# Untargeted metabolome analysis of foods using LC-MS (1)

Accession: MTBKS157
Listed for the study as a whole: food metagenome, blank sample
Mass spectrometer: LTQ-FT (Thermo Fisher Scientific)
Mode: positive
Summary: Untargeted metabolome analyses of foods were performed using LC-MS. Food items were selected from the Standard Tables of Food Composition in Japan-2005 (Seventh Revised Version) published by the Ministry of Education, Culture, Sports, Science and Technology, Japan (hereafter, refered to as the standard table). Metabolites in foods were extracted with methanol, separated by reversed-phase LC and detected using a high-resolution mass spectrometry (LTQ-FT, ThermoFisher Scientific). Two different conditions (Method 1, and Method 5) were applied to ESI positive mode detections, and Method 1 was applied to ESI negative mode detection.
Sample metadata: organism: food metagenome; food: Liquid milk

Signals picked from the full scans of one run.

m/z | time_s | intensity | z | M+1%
613.693 | 6147 | 4.7e3 | - | -
1296.345 | 6147 | 4.5e3 | - | -
413.264 | 6147 | 3.1e3 | - | -
706.580 | 6150 | 1.0e4 | - | -
849.533 | 6150 | 6.0e3 | - | -
672.535 | 6150 | 5.8e3 | - | -
1074.312 | 6153 | 2.6e4 | - | -
1038.273 | 6153 | 8.4e3 | - | -
1040.274 | 6153 | 6.1e3 | - | -
878.558 | 6153 | 5.5e3 | - | -
965.863 | 6156 | 4.9e4 | 1 | 39
357.300 | 6156 | 4.1e4 | - | -
339.289 | 6156 | 3.5e4 | - | -
665.554 | 6156 | 2.5e4 | - | -
1086.329 | 6156 | 2.3e4 | 1 | 99
267.268 | 6156 | 2.0e4 | - | -
729.553 | 6156 | 1.8e4 | 1 | 67
711.539 | 6156 | 1.3e4 | - | -
732.451 | 6156 | 1.0e4 | - | -
727.573 | 6156 | 1.0e4 | - | -
614.182 | 6156 | 1.0e4 | - | -
408.369 | 6156 | 6.6e3 | - | -
953.586 | 6156 | 6.4e3 | - | -
372.328 | 6156 | 5.5e3 | - | -
766.496 | 6156 | 5.1e3 | - | -
612.377 | 6156 | 4.1e3 | - | -
673.427 | 6156 | 4.0e3 | - | -
430.316 | 6156 | 3.8e3 | - | -
678.254 | 6160 | 2.2e4 | 1 | 37
593.162 | 6160 | 6.1e3 | - | -
568.483 | 6160 | 5.0e3 | - | -
758.596 | 6160 | 4.9e3 | - | -
642.411 | 6160 | 4.6e3 | - | -
739.575 | 6160 | 4.5e3 | - | -
1039.842 | 6160 | 3.9e3 | - | -
271.188 | 6160 | 2.9e3 | - | -
744.584 | 6164 | 1.2e4 | - | -
554.463 | 6164 | 9.0e3 | - | -
560.321 | 6164 | 7.7e3 | - | -
631.111 | 6164 | 6.8e3 | - | -
